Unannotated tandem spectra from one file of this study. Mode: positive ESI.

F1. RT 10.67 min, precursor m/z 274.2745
(169.080,1%)
(197.924,1%)
(274.274,100%)

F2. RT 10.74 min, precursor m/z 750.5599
(54.666,1%)
(75.489,2%)
(88.112,100%)
(112.950,2%)
(115.455,2%)
(657.117,2%)

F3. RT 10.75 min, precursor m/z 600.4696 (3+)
(133.086,17%)
(164.931,3%)
(177.112,15%)
(284.888,6%)
(386.838,28%)
(404.848,100%)
(415.256,45%)
(502.827,4%)
(600.470,7%)
(1103.732,5%)
(1284.770,4%)
(1285.504,5%)
(1613.565,6%)
(1643.941,6%)

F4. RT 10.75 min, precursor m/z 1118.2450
(149.045,42%)
(166.907,27%)
(167.057,36%)
(221.085,43%)
(239.096,100%)
(240.097,29%)
(324.093,28%)
(360.022,30%)
(418.988,36%)
(460.953,35%)
(544.607,34%)
(615.770,31%)
(730.926,40%)
(818.991,42%)

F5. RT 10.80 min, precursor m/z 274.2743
(66.991,1%)
(96.328,1%)
(117.353,1%)
(170.642,1%)
(274.274,100%)

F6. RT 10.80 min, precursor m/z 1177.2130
(149.045,100%)
(227.187,31%)
(239.095,53%)
(463.280,28%)
(668.952,36%)
(669.952,49%)
(788.885,43%)
(789.885,89%)
(803.934,37%)
(876.944,31%)
(877.955,49%)
(1145.541,30%)

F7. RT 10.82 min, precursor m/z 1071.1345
(87.999,60%)
(91.058,87%)
(115.075,66%)
(363.670,69%)
(482.154,71%)
(486.889,80%)
(545.987,81%)
(969.400,100%)

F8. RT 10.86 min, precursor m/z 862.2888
(86.915,2%)
(176.966,2%)
(201.831,2%)
(237.079,100%)
(311.098,4%)
(351.053,2%)
(588.099,2%)
(653.521,2%)
(663.589,2%)

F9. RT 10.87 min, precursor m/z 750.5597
(88.112,100%)
(94.932,2%)
(435.774,2%)
(548.124,2%)
(604.789,2%)
(630.499,2%)
(659.437,2%)
(713.813,3%)

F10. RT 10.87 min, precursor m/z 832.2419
(73.047,9%)
(149.045,10%)
(167.056,6%)
(221.085,16%)
(225.042,10%)
(239.095,27%)
(281.051,11%)
(285.008,10%)
(299.062,40%)
(341.015,5%)
(355.070,100%)
(359.029,17%)
(415.037,11%)
(429.089,7%)

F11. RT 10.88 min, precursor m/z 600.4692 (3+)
(133.086,17%)
(177.112,13%)
(266.877,3%)
(284.888,6%)
(308.900,3%)
(327.201,4%)
(386.837,29%)
(404.847,100%)
(415.253,35%)
(427.886,3%)
(444.226,3%)
(502.823,3%)
(600.468,6%)
(1632.238,5%)

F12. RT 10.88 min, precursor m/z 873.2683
(115.026,87%)
(142.048,100%)
(150.993,83%)
(165.033,84%)
(562.091,96%)
(625.129,98%)
(630.691,97%)

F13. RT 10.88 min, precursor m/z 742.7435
(60.016,8%)
(79.908,7%)
(141.837,8%)
(215.932,8%)
(426.828,11%)
(498.293,11%)
(510.766,50%)
(528.781,100%)
(546.792,76%)
(550.029,10%)

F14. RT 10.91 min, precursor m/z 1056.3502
(73.047,28%)
(118.015,20%)
(165.986,25%)
(192.111,21%)
(281.049,20%)
(299.060,77%)
(355.069,100%)
(356.070,34%)
(357.070,35%)
(359.026,30%)
(360.029,32%)
(384.118,21%)
(429.085,26%)
(1051.494,27%)

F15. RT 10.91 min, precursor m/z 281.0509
(73.046,4%)
(77.046,1%)
(99.077,1%)
(100.978,1%)
(112.877,1%)
(113.873,1%)
(149.023,2%)
(150.026,1%)
(221.085,18%)
(239.072,2%)
(239.095,36%)
(265.020,8%)
(266.998,5%)
(281.051,100%)

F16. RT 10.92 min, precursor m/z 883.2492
(61.667,3%)
(62.127,3%)
(69.045,100%)
(76.625,4%)
(85.098,3%)
(85.558,3%)
(91.366,9%)
(130.235,3%)
(277.095,4%)

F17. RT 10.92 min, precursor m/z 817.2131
(57.116,81%)
(70.253,95%)
(87.977,88%)
(120.885,89%)
(137.583,92%)
(332.608,100%)

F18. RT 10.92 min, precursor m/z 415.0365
(73.047,62%)
(91.058,26%)
(119.086,91%)
(126.154,2%)
(326.965,22%)
(344.977,91%)
(355.070,40%)
(399.003,3%)
(415.037,100%)

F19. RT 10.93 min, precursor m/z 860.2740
(97.120,71%)
(150.046,100%)
(215.815,78%)
(325.900,93%)
(356.295,97%)

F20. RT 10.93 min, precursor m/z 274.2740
(91.375,2%)
(183.074,1%)
(270.351,1%)
(274.274,100%)

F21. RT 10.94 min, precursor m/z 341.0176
(61.011,1%)
(73.047,46%)
(82.003,1%)
(91.058,16%)
(145.933,1%)
(281.051,25%)
(299.062,100%)
(324.985,14%)
(341.017,28%)

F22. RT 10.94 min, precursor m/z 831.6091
(73.047,12%)
(149.045,13%)
(167.056,4%)
(221.084,17%)
(225.043,10%)
(239.095,23%)
(281.051,14%)
(285.010,9%)
(299.062,39%)
(341.018,6%)
(355.070,100%)
(359.029,14%)
(415.037,14%)
(429.089,9%)

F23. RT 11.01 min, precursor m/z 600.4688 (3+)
(133.086,19%)
(164.127,3%)
(164.930,3%)
(177.113,5%)
(284.891,5%)
(306.868,3%)
(386.837,29%)
(404.847,100%)
(415.255,37%)
(544.526,4%)
(581.243,4%)
(651.291,4%)
(1212.147,4%)
(1330.545,4%)

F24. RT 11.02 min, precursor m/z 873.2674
(89.082,84%)
(106.013,90%)
(289.163,97%)
(316.051,95%)
(552.629,100%)
(678.038,100%)

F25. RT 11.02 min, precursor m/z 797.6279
(219.095,10%)
(347.311,9%)
(386.998,9%)
(431.208,8%)
(515.370,12%)
(604.714,11%)
(748.257,10%)
(750.671,9%)
(797.626,100%)

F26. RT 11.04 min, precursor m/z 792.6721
(67.060,6%)
(172.889,6%)
(268.057,7%)
(270.132,7%)
(271.885,7%)
(493.388,100%)
(527.319,7%)
(542.526,8%)
(587.906,7%)
(603.534,35%)

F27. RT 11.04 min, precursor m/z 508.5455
(60.422,2%)
(63.175,2%)
(101.442,2%)
(125.768,2%)
(235.981,2%)
(317.682,2%)
(508.546,100%)

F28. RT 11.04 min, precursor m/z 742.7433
(53.980,7%)
(97.107,9%)
(146.880,9%)
(207.884,11%)
(327.147,9%)
(510.768,42%)
(528.779,100%)
(546.792,61%)
(698.721,10%)

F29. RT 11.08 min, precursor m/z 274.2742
(274.274,100%)

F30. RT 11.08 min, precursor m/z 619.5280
(66.895,3%)
(321.667,3%)
(337.092,3%)
(389.088,3%)
(431.133,3%)
(472.296,3%)
(558.267,3%)
(619.526,100%)

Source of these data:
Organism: Homo sapiens
MS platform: Thermo Q Exactive Orbitrap
Run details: material: LNCaP AI cells; method: positive polarity, reversed-phase C18; extract: butanol-methanol (1:1); chromatography: Reversed phase; Acquity CSH C18 (100 x 2.1mm, 1.7um)
Project: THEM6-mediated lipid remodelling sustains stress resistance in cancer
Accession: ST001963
